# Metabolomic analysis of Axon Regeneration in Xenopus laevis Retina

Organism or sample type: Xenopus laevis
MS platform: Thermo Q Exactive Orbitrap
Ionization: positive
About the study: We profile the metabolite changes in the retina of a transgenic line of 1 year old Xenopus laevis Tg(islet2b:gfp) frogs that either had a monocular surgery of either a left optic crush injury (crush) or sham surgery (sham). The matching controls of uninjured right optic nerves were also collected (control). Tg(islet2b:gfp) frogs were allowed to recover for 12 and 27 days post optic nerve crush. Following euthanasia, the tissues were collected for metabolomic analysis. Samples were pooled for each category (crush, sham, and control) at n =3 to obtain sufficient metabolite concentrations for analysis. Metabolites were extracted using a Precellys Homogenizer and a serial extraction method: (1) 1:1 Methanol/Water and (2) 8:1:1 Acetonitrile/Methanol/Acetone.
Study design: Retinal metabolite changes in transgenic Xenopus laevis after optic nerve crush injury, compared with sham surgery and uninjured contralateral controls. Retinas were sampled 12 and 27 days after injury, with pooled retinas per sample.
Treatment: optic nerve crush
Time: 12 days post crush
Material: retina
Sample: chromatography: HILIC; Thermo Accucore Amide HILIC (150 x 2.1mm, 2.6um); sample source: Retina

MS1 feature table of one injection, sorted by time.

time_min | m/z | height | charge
0.36 | 302.2841 | 5.8e5 | -
0.36 | 543.2480 | 5.8e5 | -
0.36 | 312.3623 | 5.8e5 | -
0.36 | 258.2789 | 5.5e5 | -
0.36 | 405.2608 | 5.5e5 | -
0.36 | 479.0952 | 5.5e5 | -
0.36 | 400.3053 | 5.3e5 | -
0.36 | 786.4760 | 5.3e5 | -
0.36 | 546.3993 | 5.3e5 | 1
0.36 | 278.0671 | 5.2e5 | 2
0.36 | 719.3527 | 5.2e5 | -
0.36 | 285.2899 | 5.2e5 | -
0.36 | 634.4518 | 5.2e5 | 1
0.36 | 158.1539 | 5.2e5 | -
0.36 | 497.2355 | 5.1e5 | -
0.36 | 625.3916 | 5.1e5 | -
0.36 | 160.1332 | 5.1e5 | -
0.36 | 129.1387 | 5.0e5 | -
0.36 | 574.9110 | 4.9e5 | -
0.36 | 298.3463 | 4.8e5 | -
0.36 | 564.3584 | 4.8e5 | -
0.36 | 516.3889 | 4.7e5 | -
0.36 | 347.1828 | 4.6e5 | -
0.36 | 752.5151 | 4.6e5 | -
0.36 | 144.1383 | 4.5e5 | -
0.36 | 439.2217 | 4.5e5 | -
0.36 | 280.2997 | 4.4e5 | -
0.36 | 342.3363 | 4.4e5 | -
0.36 | 71.0822 | 4.4e5 | -
0.36 | 309.2267 | 4.4e5 | -
0.36 | 507.3286 | 4.4e5 | -
0.36 | 389.2505 | 4.4e5 | -
0.36 | 108.0578 | 4.3e5 | -
0.36 | 329.1931 | 4.1e5 | -
0.36 | 669.4177 | 4.1e5 | -
0.36 | 155.1445 | 4.1e5 | -
0.36 | 763.3790 | 4.1e5 | -
0.36 | 75.0941 | 4.0e5 | -
0.36 | 228.2321 | 3.9e5 | -
0.36 | 245.1359 | 3.9e5 | -
0.36 | 303.1414 | 3.9e5 | -
0.36 | 703.3787 | 3.6e5 | -
0.36 | 116.1437 | 3.6e5 | -
0.36 | 541.2614 | 3.5e5 | -
0.36 | 141.1023 | 3.5e5 | -
0.36 | 391.1930 | 3.5e5 | -
0.36 | 366.2848 | 3.5e5 | -
0.36 | 188.1645 | 3.4e5 | -
0.36 | 380.3367 | 3.4e5 | -
0.36 | 172.9798 | 3.4e5 | -
0.36 | 334.2868 | 3.3e5 | -
0.36 | 551.3543 | 3.3e5 | -
0.36 | 373.2194 | 3.3e5 | -
0.36 | 355.1240 | 3.3e5 | -
0.36 | 117.1025 | 3.3e5 | -
0.36 | 341.2658 | 3.3e5 | -
0.36 | 172.1696 | 3.3e5 | -
0.36 | 709.4923 | 3.3e5 | -
0.36 | 465.2609 | 3.1e5 | -
0.36 | 315.1777 | 3.1e5 | -
0.36 | 460.2757 | 3.1e5 | -
0.36 | 485.2449 | 3.0e5 | -
0.36 | 499.2217 | 3.0e5 | -
0.36 | 270.2428 | 3.0e5 | -
0.36 | 259.1515 | 2.9e5 | -
0.36 | 512.0885 | 2.9e5 | -
0.36 | 368.2889 | 2.9e5 | -
0.36 | 380.2132 | 2.9e5 | -
0.36 | 394.3523 | 2.9e5 | -
0.36 | 214.2166 | 2.9e5 | -
0.36 | 407.0496 | 2.9e5 | -
0.36 | 340.2575 | 2.9e5 | -
0.36 | 255.1566 | 2.9e5 | -
0.36 | 611.3556 | 2.9e5 | -
0.36 | 729.4179 | 2.8e5 | -
0.36 | 231.1201 | 2.8e5 | -
0.36 | 155.1179 | 2.7e5 | -
0.36 | 830.5016 | 2.7e5 | -
0.36 | 339.1295 | 2.7e5 | -
0.36 | 525.2874 | 2.7e5 | -
0.36 | 202.1802 | 2.7e5 | -
0.36 | 295.0785 | 2.6e5 | -
0.36 | 713.4443 | 2.5e5 | -
0.36 | 371.2401 | 2.5e5 | -
0.36 | 174.1489 | 2.5e5 | -
0.36 | 468.3892 | 2.5e5 | -
0.36 | 408.3680 | 2.5e5 | -
0.36 | 421.0476 | 2.5e5 | -
0.36 | 240.9669 | 2.5e5 | -
0.36 | 355.2816 | 2.5e5 | -
0.36 | 259.1152 | 2.5e5 | -
0.36 | 122.0967 | 2.4e5 | -
0.36 | 560.4147 | 2.4e5 | -
0.36 | 200.2372 | 2.3e5 | -
0.36 | 183.1622 | 2.3e5 | -
0.36 | 276.2686 | 2.3e5 | -
0.36 | 796.5404 | 2.3e5 | -
0.36 | 199.0011 | 2.3e5 | -
0.36 | 283.1749 | 2.3e5 | -
0.36 | 242.2475 | 2.3e5 | -
0.36 | 293.0454 | 2.3e5 | -
0.36 | 104.1042 | 2.3e5 | -
0.36 | 266.1958 | 2.2e5 | -
0.36 | 526.4305 | 2.2e5 | -
0.36 | 342.2118 | 2.2e5 | -
0.36 | 550.6276 | 2.1e5 | -
0.36 | 138.0914 | 2.1e5 | -
0.36 | 128.1435 | 2.1e5 | -
0.36 | 722.5035 | 2.1e5 | -
0.36 | 591.9375 | 2.0e5 | -
0.36 | 508.3206 | 2.0e5 | -
0.36 | 408.2445 | 2.0e5 | -
0.36 | 294.2270 | 2.0e5 | -
0.36 | 457.2767 | 2.0e5 | -
0.36 | 126.1279 | 2.0e5 | -
0.36 | 200.2009 | 2.0e5 | -
0.36 | 171.1491 | 2.0e5 | -
0.36 | 496.4203 | 2.0e5 | -
0.36 | 340.3933 | 1.9e5 | -
0.36 | 376.3572 | 1.9e5 | -
0.36 | 157.1336 | 1.9e5 | -
0.36 | 807.4053 | 1.9e5 | -
0.36 | 226.1648 | 1.9e5 | -
0.36 | 594.3757 | 1.8e5 | -
0.36 | 458.3470 | 1.7e5 | -
0.36 | 512.4152 | 1.7e5 | -
0.43 | 233.2009 | 1.5e6 | -
0.43 | 566.3446 | 1.4e6 | -
0.43 | 620.4359 | 1.3e6 | 1
0.43 | 251.1849 | 1.3e6 | -
0.43 | 328.2324 | 1.2e6 | 1
0.43 | 349.1827 | 1.2e6 | -
0.43 | 212.1490 | 1.2e6 | -
0.43 | 182.1902 | 1.2e6 | -
0.43 | 313.1980 | 1.2e6 | -
0.43 | 557.1785 | 1.1e6 | -
0.43 | 114.1279 | 1.0e6 | -
0.43 | 476.3059 | 1.0e6 | -
0.43 | 371.0917 | 1.0e6 | -
0.43 | 196.2058 | 1.0e6 | -
0.43 | 495.0898 | 9.8e5 | -
0.43 | 90.0918 | 9.6e5 | -
0.43 | 372.2586 | 8.8e5 | -
0.43 | 322.1350 | 8.8e5 | 1
0.43 | 478.2923 | 8.0e5 | -
0.43 | 130.1590 | 7.9e5 | -
0.43 | 350.1662 | 7.7e5 | -
0.43 | 118.1228 | 7.7e5 | -
0.43 | 195.1225 | 7.5e5 | -
0.43 | 708.4883 | 7.4e5 | -
0.43 | 97.0764 | 7.2e5 | -
0.43 | 511.0848 | 7.1e5 | -
0.43 | 366.2916 | 7.0e5 | -
0.43 | 115.1231 | 6.8e5 | -
0.43 | 354.2844 | 6.7e5 | -
0.43 | 84.0579 | 6.7e5 | -
0.43 | 602.2363 | 6.7e5 | 1
0.43 | 313.3207 | 6.6e5 | -
0.43 | 88.0762 | 6.6e5 | -
0.43 | 342.1013 | 6.4e5 | -
0.43 | 506.3238 | 5.8e5 | -
0.43 | 368.4245 | 5.1e5 | -
0.43 | 285.3276 | 5.0e5 | -
0.43 | 428.3364 | 4.8e5 | -
0.43 | 416.2846 | 4.8e5 | -
0.43 | 374.3412 | 4.7e5 | -
0.43 | 215.1251 | 4.7e5 | -
0.43 | 502.3728 | 4.1e5 | -
0.43 | 350.3259 | 4.1e5 | 1
0.43 | 299.3056 | 4.0e5 | -
0.43 | 336.3102 | 3.9e5 | -
0.43 | 71.0247 | 3.9e5 | -
0.43 | 119.1180 | 3.9e5 | -
0.43 | 434.2659 | 3.7e5 | -
0.43 | 347.1303 | 3.5e5 | -
0.43 | 630.2672 | 3.5e5 | -
0.43 | 546.3990 | 3.5e5 | -
0.43 | 480.2893 | 3.4e5 | -
0.43 | 136.0504 | 3.3e5 | -
0.43 | 425.2867 | 3.3e5 | -
0.43 | 74.0607 | 3.2e5 | -
0.43 | 338.1663 | 3.1e5 | -
0.43 | 271.2740 | 3.0e5 | -
0.43 | 460.3109 | 3.0e5 | -
0.43 | 536.3644 | 3.0e5 | -
0.43 | 378.1976 | 2.8e5 | -
0.43 | 678.4777 | 2.8e5 | -
0.43 | 254.1958 | 2.8e5 | -
0.43 | 474.2910 | 2.7e5 | -
0.43 | 452.3214 | 2.7e5 | -
0.43 | 290.1665 | 2.6e5 | -
0.43 | 550.3495 | 2.6e5 | -
0.43 | 634.4515 | 2.6e5 | -
0.43 | 403.1926 | 2.6e5 | -
0.43 | 327.2503 | 2.5e5 | -
0.43 | 280.1906 | 2.5e5 | -
0.43 | 369.4280 | 2.4e5 | -
0.43 | 129.1022 | 2.4e5 | -
0.43 | 224.1853 | 2.4e5 | -
0.43 | 230.2477 | 2.1e5 | -
0.43 | 787.4787 | 2.1e5 | -
0.43 | 106.0865 | 2.0e5 | -
0.43 | 597.1308 | 2.0e5 | -
0.43 | 355.1517 | 2.0e5 | -
0.43 | 744.4458 | 1.9e5 | -
0.43 | 96.0560 | 1.9e5 | -
0.43 | 608.3843 | 1.9e5 | -
0.43 | 403.0813 | 1.8e5 | -
0.43 | 473.3660 | 1.8e5 | -
0.43 | 504.3366 | 1.7e5 | -
0.43 | 604.4408 | 1.6e5 | -
0.43 | 317.0487 | 1.6e5 | -
0.43 | 705.1340 | 1.6e5 | -
0.43 | 124.0870 | 1.4e5 | -
0.43 | 91.0538 | 1.3e5 | -
0.43 | 327.2565 | 1.2e5 | -
0.45 | 222.1696 | 4.6e5 | -
0.45 | 250.2009 | 4.2e5 | -
0.45 | 322.2948 | 3.2e5 | -
0.45 | 208.1176 | 2.6e5 | -
0.45 | 364.3413 | 2.5e5 | -
0.45 | 100.0396 | 1.3e5 | -
0.45 | 368.1768 | 1.2e5 | -
0.45 | 378.3571 | 1.1e5 | -
0.55 | 173.0783 | 3.5e5 | -
0.55 | 354.2843 | 2.0e5 | -
0.55 | 453.2087 | 1.6e5 | -
0.57 | 69.0454 | 1.3e6 | -
0.57 | 388.2533 | 1.3e6 | 1
0.57 | 282.3150 | 1.3e6 | -
0.57 | 532.3833 | 1.2e6 | -
0.57 | 268.2113 | 1.2e6 | -
0.57 | 217.1044 | 1.2e6 | -
0.57 | 308.2426 | 1.2e6 | -
0.57 | 102.1280 | 1.2e6 | -
0.57 | 79.9903 | 1.1e6 | -
0.57 | 251.1849 | 1.1e6 | -
0.57 | 256.1750 | 1.1e6 | -
0.57 | 277.1136 | 1.1e6 | 1
0.57 | 144.9820 | 1.0e6 | -
0.57 | 331.2084 | 9.9e5 | -
0.57 | 610.3707 | 9.7e5 | 1
0.57 | 566.3444 | 9.7e5 | 1
0.57 | 444.3311 | 9.5e5 | -
0.57 | 115.1231 | 9.4e5 | -
0.57 | 576.4095 | 9.4e5 | 1
0.57 | 305.1565 | 9.3e5 | -
0.57 | 620.4357 | 9.0e5 | 1
0.57 | 322.1348 | 8.8e5 | -
0.57 | 432.2795 | 8.6e5 | -
0.57 | 478.2921 | 8.5e5 | -
0.57 | 488.3573 | 8.5e5 | 1
0.57 | 522.3184 | 8.5e5 | -
0.57 | 228.2682 | 8.5e5 | -
0.57 | 557.1785 | 8.4e5 | 1
0.57 | 261.1304 | 8.3e5 | -
0.57 | 250.2009 | 8.2e5 | -
0.57 | 350.3257 | 8.0e5 | -
0.57 | 212.1489 | 7.9e5 | -
0.57 | 233.2008 | 7.8e5 | -
0.57 | 346.3097 | 7.7e5 | -
0.57 | 277.0773 | 7.5e5 | 1
0.57 | 602.2360 | 7.4e5 | -
0.57 | 313.3206 | 7.1e5 | -
0.57 | 90.0918 | 6.5e5 | -
0.57 | 654.3967 | 6.5e5 | -
0.57 | 326.2530 | 6.4e5 | -
0.57 | 336.2737 | 6.4e5 | -
0.57 | 114.1279 | 6.4e5 | -
0.57 | 495.0898 | 6.4e5 | -
0.57 | 130.1590 | 6.3e5 | -
0.57 | 196.2058 | 6.3e5 | -
0.57 | 182.1901 | 6.3e5 | -
0.57 | 167.1541 | 6.1e5 | -
0.57 | 139.1228 | 6.1e5 | -
0.57 | 371.0916 | 6.1e5 | -
0.57 | 195.1224 | 6.0e5 | -
0.57 | 350.1662 | 5.8e5 | -
0.57 | 698.4229 | 5.8e5 | 1
0.57 | 476.3057 | 5.7e5 | -
0.57 | 387.0864 | 5.6e5 | -
0.57 | 434.2660 | 5.5e5 | -
0.57 | 118.1227 | 5.5e5 | -
0.57 | 215.1251 | 5.4e5 | -
0.57 | 328.2323 | 5.3e5 | -
0.57 | 314.3046 | 5.2e5 | -
0.57 | 222.1697 | 5.2e5 | -
0.57 | 313.1979 | 5.2e5 | -
0.57 | 217.0773 | 5.1e5 | -
0.57 | 326.3775 | 5.1e5 | 1
0.57 | 472.3625 | 5.0e5 | -
0.57 | 322.2946 | 4.9e5 | -
0.57 | 347.1300 | 4.9e5 | -
0.57 | 664.4617 | 4.8e5 | -
0.57 | 118.0864 | 4.7e5 | -
0.57 | 299.3052 | 4.6e5 | -
0.57 | 318.2786 | 4.5e5 | 1
0.57 | 349.1825 | 4.5e5 | -
0.57 | 364.3412 | 4.5e5 | -
0.57 | 348.3254 | 4.3e5 | -
0.57 | 511.0847 | 4.3e5 | -
0.57 | 630.2672 | 4.1e5 | -
0.57 | 242.2838 | 4.1e5 | -
0.57 | 224.1852 | 4.0e5 | -
0.57 | 208.1176 | 4.0e5 | -
0.57 | 378.3569 | 4.0e5 | -
0.57 | 342.1011 | 3.9e5 | -
0.57 | 336.3101 | 3.9e5 | -
0.57 | 146.9801 | 3.8e5 | -
0.57 | 285.2895 | 3.8e5 | -
0.57 | 338.2601 | 3.7e5 | -
0.57 | 742.4485 | 3.5e5 | -
0.57 | 97.0764 | 3.5e5 | -
0.57 | 372.2584 | 3.4e5 | -
0.57 | 400.3049 | 3.4e5 | -
0.57 | 278.2321 | 3.4e5 | -
0.57 | 493.3125 | 3.3e5 | -
0.57 | 597.3388 | 3.3e5 | -
0.57 | 405.0526 | 3.3e5 | -
0.57 | 270.2787 | 3.3e5 | -
0.57 | 141.1384 | 3.2e5 | -
0.57 | 520.3317 | 3.2e5 | -
0.57 | 368.4244 | 3.2e5 | -
0.57 | 462.2972 | 3.2e5 | -
0.57 | 393.2085 | 3.1e5 | -
0.57 | 271.2739 | 3.1e5 | -
0.57 | 258.2787 | 3.1e5 | -
0.57 | 409.1826 | 3.0e5 | -
0.57 | 100.0396 | 2.8e5 | -
0.57 | 789.3554 | 2.8e5 | -
0.57 | 524.3152 | 2.7e5 | -
0.57 | 116.1071 | 2.7e5 | -
0.57 | 233.1744 | 2.7e5 | -
0.57 | 295.0878 | 2.7e5 | -
0.57 | 88.0762 | 2.7e5 | -
0.57 | 312.2890 | 2.6e5 | -
0.57 | 365.1566 | 2.6e5 | -
0.57 | 71.0821 | 2.5e5 | -
0.57 | 321.1304 | 2.5e5 | -
0.57 | 428.3363 | 2.5e5 | -
0.57 | 506.3237 | 2.5e5 | -
0.57 | 546.3992 | 2.4e5 | -
0.57 | 254.1956 | 2.3e5 | -
0.57 | 285.3276 | 2.3e5 | -
0.57 | 87.7040 | 2.2e5 | -
0.57 | 449.2866 | 2.2e5 | -
0.57 | 452.3207 | 2.2e5 | -
0.57 | 391.1927 | 2.1e5 | -
0.57 | 111.0919 | 2.0e5 | -
0.57 | 80.0500 | 1.9e5 | -
0.57 | 675.3254 | 1.9e5 | -
0.57 | 124.0968 | 1.8e5 | -
0.57 | 416.2847 | 1.8e5 | -
0.57 | 448.3620 | 1.8e5 | -
0.57 | 270.3149 | 1.7e5 | -
0.57 | 119.1180 | 1.7e5 | -
0.57 | 479.0947 | 1.6e5 | -
0.57 | 87.7030 | 1.6e5 | -
0.57 | 294.2269 | 1.6e5 | -
0.57 | 129.1022 | 1.6e5 | -
0.57 | 210.1697 | 1.6e5 | -
0.57 | 158.7370 | 1.4e5 | -
0.57 | 87.6984 | 1.3e5 | -
0.59 | 100.0872 | 5.6e5 | -
0.59 | 84.0579 | 5.1e5 | -
0.59 | 366.2914 | 4.8e5 | -
0.59 | 71.0246 | 4.3e5 | -
0.59 | 631.2998 | 4.1e5 | -
0.59 | 527.2738 | 3.2e5 | -
0.59 | 120.0557 | 2.3e5 | -
0.59 | 719.3514 | 2.1e5 | -
0.59 | 437.2350 | 1.9e5 | -
0.59 | 789.3278 | 1.5e5 | -
0.59 | 366.1605 | 1.3e5 | -
0.59 | 87.7017 | 1.2e5 | -
0.59 | 114.0663 | 1.2e5 | -
0.67 | 125.1073 | 1.4e6 | -
0.67 | 277.1135 | 1.3e6 | -
0.67 | 88.1125 | 1.3e6 | -
0.67 | 610.3706 | 1.2e6 | -
0.67 | 217.1043 | 1.2e6 | -
0.67 | 308.2425 | 1.2e6 | 1
0.67 | 296.2426 | 1.2e6 | 1
0.67 | 268.2112 | 1.2e6 | -
0.67 | 532.3834 | 1.1e6 | 1
0.67 | 240.1800 | 1.1e6 | -
0.67 | 566.3444 | 1.1e6 | 1
0.67 | 488.3571 | 1.0e6 | -
0.67 | 522.3182 | 9.8e5 | 1
0.67 | 233.2008 | 9.5e5 | -
0.67 | 331.2083 | 9.1e5 | -
0.67 | 102.0552 | 8.8e5 | 1
0.67 | 279.0835 | 8.8e5 | -
0.67 | 79.9902 | 8.7e5 | -
0.67 | 328.2322 | 8.4e5 | -
0.67 | 228.2682 | 8.3e5 | 1
0.67 | 346.3097 | 8.2e5 | -
0.67 | 576.4095 | 8.1e5 | 1
0.67 | 432.2794 | 8.0e5 | -
0.67 | 130.1589 | 7.9e5 | -
